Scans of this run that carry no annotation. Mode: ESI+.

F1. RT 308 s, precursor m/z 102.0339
strong (>30%): 88.023 97.028
medium (5-30%): 79.018 99.024 91.026 89.022 100.034 84.957
weak (<5%): 99.910 88.047 82.015

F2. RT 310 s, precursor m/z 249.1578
strong (>30%): 136.072 225.100 131.017 238.070 205.075 186.075 239.071 203.074 139.042 232.069 144.997
medium (5-30%): 137.073 206.032 206.977 229.025 204.084 105.034 133.081 242.025 231.112 216.080 207.049 108.081 208.875 208.143 227.091

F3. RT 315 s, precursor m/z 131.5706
strong (>30%): 111.021 86.099 103.085 113.963

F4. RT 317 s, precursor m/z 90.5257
strong (>30%): 88.023 79.018
medium (5-30%): 89.025

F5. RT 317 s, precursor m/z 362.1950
strong (>30%): 249.109 303.057
medium (5-30%): 250.112 339.209 285.945 170.078 175.122 315.139 233.074 251.109 303.012 342.947 347.183 197.009 295.053 305.009 217.113 308.991 321.067 224.921 232.072 249.153 340.030 105.071 250.089 267.031 305.217 252.965

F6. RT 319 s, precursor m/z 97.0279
strong (>30%): 86.006 78.983 85.771
medium (5-30%): 77.539

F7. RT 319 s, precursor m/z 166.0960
strong (>30%): 166.097 124.087 125.985 84.959 141.983 124.044 159.987 137.075 137.973 143.999 163.075 107.965
medium (5-30%): 163.022 130.962 142.966 97.991

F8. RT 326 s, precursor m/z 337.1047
strong (>30%): 337.106
medium (5-30%): 272.075 135.003 321.227 197.029 239.945 291.289 214.991 248.110 319.019 298.077 254.175 123.081 223.047 232.969 255.009 262.248 285.035 333.079 219.009 293.124 130.089 296.976 319.287 236.988 256.007 268.033
weak (<5%): 251.053

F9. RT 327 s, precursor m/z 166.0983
strong (>30%): 166.095 162.009 143.995
medium (5-30%): 105.038 119.034 146.081 84.959 125.986 147.068 125.065 123.041 124.089 87.048 124.016
weak (<5%): 119.088

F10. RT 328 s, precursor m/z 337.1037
strong (>30%): 337.104 275.094 303.051 185.087 328.040
medium (5-30%): 275.117 279.082 229.077 130.077 331.923 137.074 265.225 331.213 333.086 317.184 271.072 258.111 253.070 225.110 267.103 276.061 314.242 335.170 277.920 335.387 278.133 318.159 249.041

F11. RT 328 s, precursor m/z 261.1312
strong (>30%): 261.132
medium (5-30%): 237.158 184.098 139.038 203.086 257.087 185.090 216.057 248.903 220.956 227.098 239.034 125.134 197.132 205.049 146.983 162.002 235.079 211.106
weak (<5%): 123.114

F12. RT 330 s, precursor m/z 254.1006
strong (>30%): 172.097 254.102 204.133 195.001 97.103 133.092 173.110 208.003 214.124 174.061
medium (5-30%): 239.032 204.014 183.083 215.003 237.194 195.976 239.141 112.078 187.995 230.907 249.101 87.046 170.977 219.116 186.964 222.128 194.074

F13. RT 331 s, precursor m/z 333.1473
strong (>30%): 149.063 297.117 203.103 314.728 287.019 304.962 105.032 240.164 213.004 295.197 103.991 249.097 298.098 252.031 331.195 250.940 230.077 151.051 254.109 191.102 273.138 214.916 304.052 238.021 250.134
medium (5-30%): 304.833 311.029 223.130

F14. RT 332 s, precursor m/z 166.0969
strong (>30%): 166.096 124.083
medium (5-30%): 125.991 162.006 150.009 143.997 122.970 125.958 118.153 124.055 125.085 139.028

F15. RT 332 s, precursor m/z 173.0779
strong (>30%): 131.019 173.077 114.091 113.048 90.905 128.107 122.006 161.086 87.040 149.937 162.079 125.864 127.004 156.046
medium (5-30%): 132.018 133.923 131.927 144.002 75.929 130.015

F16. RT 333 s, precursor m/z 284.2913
strong (>30%): 99.122 159.061 101.064 135.041 141.158 219.141 113.061 203.996 83.087 171.135 192.964 245.143 242.185 266.105 183.171 269.244
medium (5-30%): 224.230 153.100

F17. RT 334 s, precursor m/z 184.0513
strong (>30%): 131.017 122.012 141.957 140.024 125.989 124.091 173.047 162.084 164.039 143.027 144.004 156.139 134.018 162.011 125.034 181.011 162.117 184.049 99.997 180.020 104.001 120.944 152.027
medium (5-30%): 136.929 143.049 145.118 119.962 123.945

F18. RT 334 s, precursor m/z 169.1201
strong (>30%): 156.091 115.965 145.092 93.055 152.000 129.128 169.119
medium (5-30%): 147.082

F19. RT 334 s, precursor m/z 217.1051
strong (>30%): 217.103 101.096
medium (5-30%): 174.100 147.985 193.083 130.997 153.076 177.922 201.110 141.007 169.990 97.992 177.977 194.009 197.012 145.123
weak (<5%): 121.038

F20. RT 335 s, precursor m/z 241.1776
strong (>30%): 241.179
medium (5-30%): 197.004 153.973 115.083 158.984 220.073 119.089 223.113 153.002 169.121 189.005 144.980 205.194 185.039 197.155 99.044 97.992 201.111

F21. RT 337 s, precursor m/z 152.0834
strong (>30%): 143.074 110.069 138.046 97.991 136.072 152.087 124.082
medium (5-30%): 134.938

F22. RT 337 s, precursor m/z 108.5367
strong (>30%): 79.021 88.001 97.994 98.014

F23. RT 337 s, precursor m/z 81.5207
strong (>30%): 79.019
medium (5-30%): 78.268

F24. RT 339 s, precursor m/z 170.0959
strong (>30%): 170.095
medium (5-30%): 143.994 127.987 150.935 93.052 160.078 153.063

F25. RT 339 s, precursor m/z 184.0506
strong (>30%): 159.969 182.047 114.016 173.041 95.083 131.014 87.022 144.006 152.031 108.999 122.011 139.075 180.017 119.085 167.098 84.959 127.981 140.024 137.101 113.961 101.947 112.073 141.957 125.984 177.985 143.082
medium (5-30%): 155.979 97.968

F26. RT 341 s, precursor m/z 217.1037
strong (>30%): 217.102
medium (5-30%): 104.021 137.098 175.153 163.004 114.090 188.109 97.991 195.010 195.960 151.975 134.029 152.027 211.099 157.071 207.111

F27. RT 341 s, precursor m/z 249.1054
strong (>30%): 136.071 249.105 225.098 216.152 139.040 238.103 207.114 125.033 183.919 165.000 115.963 111.040 132.075
medium (5-30%): 218.003 167.029 233.043 114.088

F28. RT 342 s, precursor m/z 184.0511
strong (>30%): 131.016 105.034 143.999 141.963 98.960 159.963 132.995 162.009 97.972 152.029 159.993 134.018 161.033 167.014 168.082 98.986 180.992 84.963 122.013 101.947 182.042 113.963 125.986 176.020 184.054 142.962
medium (5-30%): 149.136 179.980

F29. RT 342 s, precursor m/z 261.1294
strong (>30%): 261.130
medium (5-30%): 113.057 249.081 237.162 163.001 221.996 178.989 249.109 222.883 139.039 239.067 221.067 97.061 225.144 195.074 202.253 225.100 158.052
weak (<5%): 174.110 229.997 230.085

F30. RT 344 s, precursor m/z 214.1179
strong (>30%): 194.048 122.070 155.109 130.086 131.083 181.097 127.961 160.988 173.152 121.069 174.011 189.971 173.170 172.979 111.120 191.165 162.004
medium (5-30%): 95.081 190.196

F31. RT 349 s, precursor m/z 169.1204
strong (>30%): 169.123 100.955 158.094 92.049
medium (5-30%): 152.048 150.069

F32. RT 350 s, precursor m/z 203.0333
strong (>30%): 162.006 143.998 101.948 181.021 190.093 180.014 193.018 198.002 97.994 159.015 187.000 184.061 160.984 142.974 163.003 186.006
medium (5-30%): 195.976 185.085 180.842 181.950 166.053

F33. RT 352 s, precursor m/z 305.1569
strong (>30%): 204.031 160.928 208.083 175.143 192.145 187.053 303.042 235.122 303.137 191.011 193.141 249.141 170.985 89.059 132.984 259.246 236.129
medium (5-30%): 134.929 159.971

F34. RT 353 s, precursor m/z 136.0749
strong (>30%): 136.075
medium (5-30%): 92.967 124.012 126.046

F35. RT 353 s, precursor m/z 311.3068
strong (>30%): 309.245 269.946 85.105 184.996 269.071 108.080 231.093 251.067 276.073 281.087 164.936 155.183 135.045 279.206 295.264 253.113 254.025 309.193 223.016 269.117 198.159 122.063 131.878 161.099 292.269 247.133 254.107 205.010

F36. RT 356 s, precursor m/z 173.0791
strong (>30%): 114.091 173.080 128.025
medium (5-30%): 170.043 131.066 150.012 115.959 161.039 159.103 156.038 150.971 156.980

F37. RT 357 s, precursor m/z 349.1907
strong (>30%): 346.127 306.269 249.104 235.170 210.071 203.059 231.095 289.158 159.007 305.170 169.113 347.297 262.932 227.200 317.065 244.112 285.046 333.977 226.742 303.076 329.216 225.113 347.137 343.071
medium (5-30%): 263.942 257.037 82.979

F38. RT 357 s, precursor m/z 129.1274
strong (>30%): 129.131 116.957 111.117 110.038
medium (5-30%): 116.979

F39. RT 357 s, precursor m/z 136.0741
strong (>30%): 136.073
medium (5-30%): 93.060 124.040 109.074 117.879
weak (<5%): 124.082 87.976

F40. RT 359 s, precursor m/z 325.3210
strong (>30%): 325.321
medium (5-30%): 185.170 226.815 167.040 155.127 232.980 292.181 279.071 268.169 308.292 303.150 265.179 97.102 165.103 267.284 284.035 90.058 185.022 285.142 304.155 322.057 214.117 260.030 85.025 220.002 212.111 321.058 307.141

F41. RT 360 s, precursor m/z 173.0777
strong (>30%): 173.080 114.094 152.029 113.006 131.016 84.961 93.073 155.104 131.929 149.958 153.068 151.970
medium (5-30%): 153.038 130.063 146.140

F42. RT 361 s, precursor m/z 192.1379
strong (>30%): 192.137 119.049
medium (5-30%): 100.074 109.005 161.053 107.135 164.108 120.055 170.984 189.114
weak (<5%): 120.976 167.966

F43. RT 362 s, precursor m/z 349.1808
strong (>30%): 332.138 249.137 335.149 220.987 289.150 349.179 305.032 325.121 161.083 172.994 224.158 285.044 287.092 313.251 347.171 203.054 254.932 221.996 235.091 347.135 188.914 240.931 321.061 131.076 347.097 307.092
medium (5-30%): 242.027 333.894

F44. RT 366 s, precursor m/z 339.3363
strong (>30%): 339.336 337.106
medium (5-30%): 213.103 313.209 115.091 201.167 97.100 224.072 195.111 337.199 298.049 224.195 321.280 254.099 299.107 301.212 320.226 241.222 337.323 337.746 268.991 322.335 305.273
weak (<5%): 255.235 324.699 203.245 242.285 242.941

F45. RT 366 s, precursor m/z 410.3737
strong (>30%): 410.376 136.067 332.027 235.207 331.216 363.344 319.017 333.307 367.198 405.159 289.097
medium (5-30%): 305.329 321.310 334.321 358.307 408.351 351.353 281.184 340.360 231.100 319.301 316.119 269.118 376.311 378.086 214.869 257.045 392.352

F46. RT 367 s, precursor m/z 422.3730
strong (>30%): 422.374 376.318 348.327
medium (5-30%): 350.344 376.267 379.368 393.351 231.208 80.946 215.136 341.226 375.145 111.078 213.114 225.231 377.336 257.019 402.206 224.196 258.951 337.107 261.215 282.273 280.937 278.244 335.044 159.116 303.064

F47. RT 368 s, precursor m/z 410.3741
strong (>30%): 376.322 351.057 367.384 371.162 125.094 410.371 95.091 180.143 265.253 137.138 351.333 123.114 346.320 198.180 377.330 359.308 405.090 331.212 393.344 343.039 165.123 321.076 338.341 172.164 303.074 329.669 349.335 392.352

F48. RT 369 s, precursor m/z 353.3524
strong (>30%): 353.354 331.305 320.248 147.088 223.085 251.995 125.134 303.078 291.193 231.024 285.037 308.243 267.023 213.001 239.083 332.309 133.106 145.078 303.046 336.213 140.995
medium (5-30%): 185.168 234.244 312.319 233.068 258.759 321.058 294.217

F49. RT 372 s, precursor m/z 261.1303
strong (>30%): 261.129 139.039
medium (5-30%): 169.032 183.104 184.100 125.129 133.046 121.049 239.024 121.025 156.999 140.974 159.011 258.977
weak (<5%): 209.160 159.980

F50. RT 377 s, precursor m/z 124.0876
strong (>30%): 124.088
medium (5-30%): 83.023 101.025 91.027 82.020 105.951

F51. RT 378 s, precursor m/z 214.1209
strong (>30%): 138.049 123.143 197.988 184.048 171.998 135.966 214.118 130.087 119.997 196.129 172.167
medium (5-30%): 194.992

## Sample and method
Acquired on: maXis
Sample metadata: run type: blank; method: C18 reversed-phase, positive mode, maXis
Project: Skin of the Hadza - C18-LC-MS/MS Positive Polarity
